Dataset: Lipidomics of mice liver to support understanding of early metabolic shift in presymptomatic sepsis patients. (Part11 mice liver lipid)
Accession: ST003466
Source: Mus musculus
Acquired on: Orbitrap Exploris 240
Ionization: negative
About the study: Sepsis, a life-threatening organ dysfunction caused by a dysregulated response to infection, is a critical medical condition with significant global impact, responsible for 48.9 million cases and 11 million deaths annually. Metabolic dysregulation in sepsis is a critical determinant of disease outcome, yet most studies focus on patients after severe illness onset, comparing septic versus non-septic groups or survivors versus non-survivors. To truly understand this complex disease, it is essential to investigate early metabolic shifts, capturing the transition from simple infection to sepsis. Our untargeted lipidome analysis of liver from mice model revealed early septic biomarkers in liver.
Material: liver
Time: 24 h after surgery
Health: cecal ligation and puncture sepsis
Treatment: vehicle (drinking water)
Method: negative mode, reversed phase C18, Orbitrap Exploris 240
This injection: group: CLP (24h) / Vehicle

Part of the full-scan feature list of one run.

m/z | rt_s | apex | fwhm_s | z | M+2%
567.088 | 100 | 1.7e5 | 3 | 1 | 34
482.128 | 100 | 1.5e5 | 3 | - | -
541.241 | 100 | 1.2e5 | 3 | - | -
518.105 | 100 | 1.2e5 | 4 | 1 | -
389.246 | 100 | 1.2e5 | 3 | - | -
453.266 | 100 | 1.0e5 | 3 | - | -
476.139 | 100 | 9.6e4 | 3 | - | -
683.057 | 100 | 1.8e5 | 3 | 1 | 38
466.294 | 100 | 1.6e5 | 3 | - | -
380.129 | 101 | 1.1e5 | 3 | 1 | -
351.127 | 102 | 1.2e5 | 3 | - | -
412.043 | 102 | 1.1e5 | 3 | - | -
463.158 | 102 | 1.1e5 | 3 | - | -
414.040 | 102 | 8.4e4 | 3 | - | -
637.052 | 102 | 8.5e4 | 6 | 1 | 30
607.077 | 104 | 9.8e4 | 3 | 1 | -
257.819 | 104 | 9.7e4 | 42 | - | -
301.217 | 104 | 8.2e4 | 3 | - | -
577.085 | 106 | 2.2e5 | 10 | 1 | 35
445.078 | 107 | 1.8e5 | 3 | 1 | -
440.027 | 107 | 8.7e4 | 3 | - | -
219.845 | 108 | 3.3e5 | 33 | - | -
207.837 | 108 | 1.6e5 | 20 | - | -
205.840 | 108 | 1.4e5 | 18 | - | -
255.822 | 108 | 1.0e5 | 34 | - | -
491.998 | 108 | 1.0e5 | 4 | 1 | 58
481.969 | 108 | 7.5e4 | 4 | - | -
563.069 | 109 | 9.7e4 | 3 | 1 | 26
215.868 | 109 | 1.1e5 | 32 | - | -
438.059 | 111 | 1.9e5 | 4 | 1 | 91
377.142 | 111 | 1.4e5 | 3 | 1 | -
489.174 | 111 | 1.4e5 | 7 | 1 | -
406.145 | 111 | 1.3e5 | 7 | - | -
396.116 | 111 | 7.4e4 | 6 | 1 | 31
636.349 | 114 | 3.6e5 | 4 | 1 | -
221.842 | 114 | 2.2e5 | 34 | - | -
558.333 | 114 | 1.1e5 | 4 | - | -
620.323 | 114 | 1.1e5 | 4 | 1 | -
704.336 | 114 | 1.1e5 | 4 | 1 | -
698.320 | 115 | 3.4e5 | 4 | 1 | -
766.307 | 115 | 1.6e5 | 5 | 1 | -
508.341 | 115 | 9.7e4 | 4 | 1 | -
439.192 | 115 | 9.1e4 | 6 | - | -
577.084 | 117 | 2.0e5 | 7 | - | -
637.052 | 117 | 1.5e5 | 5 | - | -
229.874 | 118 | 7.6e4 | 33 | - | -
664.083 | 119 | 1.5e5 | 3 | - | -
695.110 | 119 | 4.2e5 | 4 | 1 | 51
719.090 | 119 | 4.0e5 | 4 | 1 | 40
697.974 | 119 | 2.9e5 | 3 | 1 | 58
203.074 | 119 | 2.3e5 | 4 | - | -
683.006 | 119 | 2.2e5 | 3 | - | -
695.976 | 119 | 2.2e5 | 3 | - | -
668.032 | 119 | 2.1e5 | 5 | - | -
658.003 | 119 | 1.8e5 | 3 | - | -
685.003 | 119 | 1.8e5 | 3 | - | -
684.006 | 119 | 1.6e5 | 3 | - | -
693.034 | 119 | 1.6e5 | 3 | - | -
227.494 | 119 | 1.1e5 | 4 | - | -
807.065 | 119 | 1.0e5 | 3 | - | -
280.941 | 119 | 9.1e4 | 7 | - | -
1160.165 | 120 | 5.0e5 | 2 | 1 | -
720.010 | 120 | 4.8e5 | 4 | 1 | 74
625.104 | 120 | 4.7e5 | 3 | 1 | 30
623.109 | 120 | 4.2e5 | 4 | 1 | -
667.115 | 120 | 3.8e5 | 3 | 1 | 27
201.071 | 120 | 2.7e5 | 3 | - | -
664.061 | 120 | 2.7e5 | 3 | - | -
730.039 | 120 | 2.6e5 | 3 | 1 | -
665.064 | 120 | 1.9e5 | 3 | 1 | -
743.133 | 120 | 1.7e5 | 3 | 1 | -
665.155 | 120 | 1.5e5 | 3 | - | -
649.089 | 120 | 1.3e5 | 4 | - | -
635.059 | 120 | 1.2e5 | 4 | - | -
578.276 | 120 | 1.1e5 | 3 | - | -
538.268 | 120 | 1.1e5 | 4 | - | -
666.119 | 120 | 7.6e4 | 5 | - | -
297.047 | 120 | 4.9e5 | 4 | 1 | 26
678.254 | 120 | 3.7e5 | 3 | - | -
561.131 | 120 | 3.2e5 | 3 | 1 | -
607.137 | 120 | 2.3e5 | 3 | 1 | -
952.263 | 120 | 2.1e5 | 3 | - | -
596.278 | 120 | 2.0e5 | 4 | - | -
616.284 | 120 | 1.6e5 | 4 | - | -
694.223 | 120 | 1.2e5 | 3 | - | -
618.058 | 120 | 1.1e5 | 3 | - | -
746.240 | 120 | 9.6e4 | 3 | - | -
709.019 | 120 | 9.5e4 | 5 | - | -
299.026 | 120 | 9.5e4 | 6 | - | -
456.161 | 121 | 4.7e5 | 4 | 1 | -
427.158 | 121 | 4.6e5 | 3 | - | -
488.074 | 121 | 4.3e5 | 4 | 1 | 93
457.191 | 121 | 4.2e5 | 3 | 1 | -
461.213 | 121 | 3.1e5 | 3 | 1 | -
525.178 | 121 | 2.9e5 | 3 | - | -
498.103 | 121 | 2.5e5 | 3 | - | -
428.164 | 121 | 2.4e5 | 3 | - | -
963.292 | 121 | 1.9e5 | 2 | - | -
962.292 | 121 | 1.8e5 | 3 | - | -
889.369 | 121 | 1.7e5 | 3 | 1 | 72
492.069 | 121 | 1.5e5 | 3 | - | -
615.119 | 121 | 1.4e5 | 4 | - | -
465.094 | 121 | 1.3e5 | 3 | - | -
771.441 | 121 | 1.2e5 | 3 | - | -
235.926 | 121 | 1.2e5 | 11 | - | -
231.932 | 121 | 1.0e5 | 9 | - | -
249.978 | 121 | 1.0e5 | 12 | - | -
469.138 | 121 | 8.7e4 | 3 | - | -
518.161 | 121 | 7.7e4 | 3 | - | -
283.243 | 122 | 3.9e5 | 4 | - | -
446.132 | 122 | 2.8e5 | 3 | 1 | -
587.149 | 122 | 2.3e5 | 4 | - | -
461.099 | 122 | 2.2e5 | 3 | - | -
655.136 | 122 | 1.8e5 | 3 | - | -
463.096 | 122 | 1.8e5 | 3 | - | -
472.156 | 122 | 1.1e5 | 3 | - | -
445.239 | 122 | 4.8e5 | 3 | 1 | -
417.244 | 122 | 2.3e5 | 3 | - | -
464.163 | 122 | 2.2e5 | 3 | - | -
833.307 | 122 | 7.6e4 | 4 | 1 | -
490.111 | 123 | 1.5e5 | 3 | - | -
356.129 | 123 | 1.1e5 | 4 | - | -
477.140 | 123 | 9.6e4 | 3 | - | -
439.158 | 123 | 9.0e4 | 3 | - | -
255.822 | 124 | 9.6e4 | 5 | - | -
506.325 | 124 | 9.0e4 | 4 | 1 | -
577.084 | 126 | 1.3e5 | 4 | - | -
254.957 | 126 | 1.2e5 | 5 | - | -
205.840 | 126 | 1.2e5 | 5 | - | -
517.240 | 128 | 1.9e5 | 3 | 1 | -
494.105 | 128 | 1.6e5 | 3 | - | -
489.246 | 128 | 1.6e5 | 3 | - | -
513.117 | 128 | 8.3e4 | 2 | - | -
700.804 | 128 | 8.2e4 | 17 | - | -
464.163 | 128 | 3.3e5 | 6 | - | -
595.101 | 128 | 1.8e5 | 3 | 1 | 40
731.507 | 128 | 1.5e5 | 5 | 1 | -
466.159 | 128 | 1.4e5 | 6 | - | -
477.141 | 128 | 1.0e5 | 3 | - | -
584.283 | 128 | 9.0e4 | 4 | 1 | -
554.869 | 128 | 8.6e4 | 10 | - | -
755.507 | 128 | 8.0e4 | 5 | - | -
424.911 | 128 | 7.7e4 | 13 | - | -
564.830 | 128 | 7.4e4 | 11 | - | -
570.846 | 129 | 2.9e5 | 18 | 1 | -
371.066 | 129 | 2.0e5 | 5 | 1 | 18
508.876 | 129 | 2.0e5 | 17 | - | -
801.399 | 129 | 1.8e5 | 5 | 1 | -
310.870 | 129 | 1.7e5 | 8 | - | -
604.150 | 129 | 1.6e5 | 4 | - | -
638.833 | 129 | 1.6e5 | 15 | - | -
429.266 | 129 | 1.6e5 | 6 | 1 | -
672.136 | 129 | 1.3e5 | 4 | - | -
320.886 | 129 | 1.1e5 | 13 | - | -
542.179 | 129 | 1.0e5 | 4 | 1 | -
643.184 | 129 | 9.6e4 | 5 | 1 | -
576.803 | 129 | 7.9e4 | 7 | - | -
311.169 | 130 | 4.8e5 | 5 | 1 | -
421.226 | 130 | 4.5e5 | 4 | 1 | -
440.889 | 130 | 4.2e5 | 33 | 1 | -
429.195 | 130 | 3.3e5 | 4 | 1 | -
513.226 | 130 | 2.9e5 | 5 | 1 | -
297.153 | 130 | 2.4e5 | 5 | 1 | -
339.200 | 130 | 2.4e5 | 5 | 1 | -
709.520 | 130 | 2.2e5 | 3 | 1 | -
683.505 | 130 | 2.1e5 | 3 | 1 | -
277.184 | 130 | 2.0e5 | 4 | - | -
291.200 | 130 | 2.0e5 | 4 | - | -
474.192 | 130 | 2.0e5 | 5 | 1 | -
500.208 | 130 | 1.9e5 | 4 | 1 | -
575.197 | 130 | 1.7e5 | 5 | 1 | -
805.395 | 130 | 1.6e5 | 4 | 1 | 37
265.148 | 130 | 1.5e5 | 5 | - | -
752.509 | 130 | 1.5e5 | 3 | - | -
459.290 | 130 | 1.5e5 | 4 | - | -
692.552 | 130 | 1.5e5 | 3 | - | -
322.887 | 130 | 1.3e5 | 9 | - | -
305.917 | 130 | 1.3e5 | 7 | - | -
293.179 | 130 | 1.1e5 | 4 | - | -
735.520 | 130 | 1.1e5 | 3 | 1 | -
316.887 | 130 | 9.9e4 | 7 | - | -
415.192 | 130 | 9.5e4 | 7 | - | -
514.832 | 130 | 9.1e4 | 7 | - | -
486.192 | 130 | 8.4e4 | 5 | 1 | -
309.174 | 130 | 8.1e4 | 4 | - | -
305.215 | 130 | 7.5e4 | 4 | - | -
223.028 | 130 | 3.5e5 | 6 | - | -
803.397 | 130 | 2.1e5 | 5 | - | -
203.087 | 130 | 1.5e5 | 7 | - | -
456.862 | 130 | 1.1e5 | 13 | - | -
521.237 | 130 | 9.7e4 | 5 | - | -
401.290 | 130 | 9.1e4 | 3 | - | -
508.816 | 130 | 8.6e4 | 7 | - | -
226.966 | 130 | 8.1e4 | 12 | - | -
490.179 | 131 | 2.0e5 | 5 | 1 | 27
356.923 | 131 | 7.9e4 | 15 | - | -
711.077 | 131 | 7.4e4 | 7 | - | -
455.138 | 132 | 3.2e5 | 7 | - | -
437.099 | 132 | 1.1e5 | 3 | - | -
412.192 | 132 | 1.0e5 | 5 | - | -
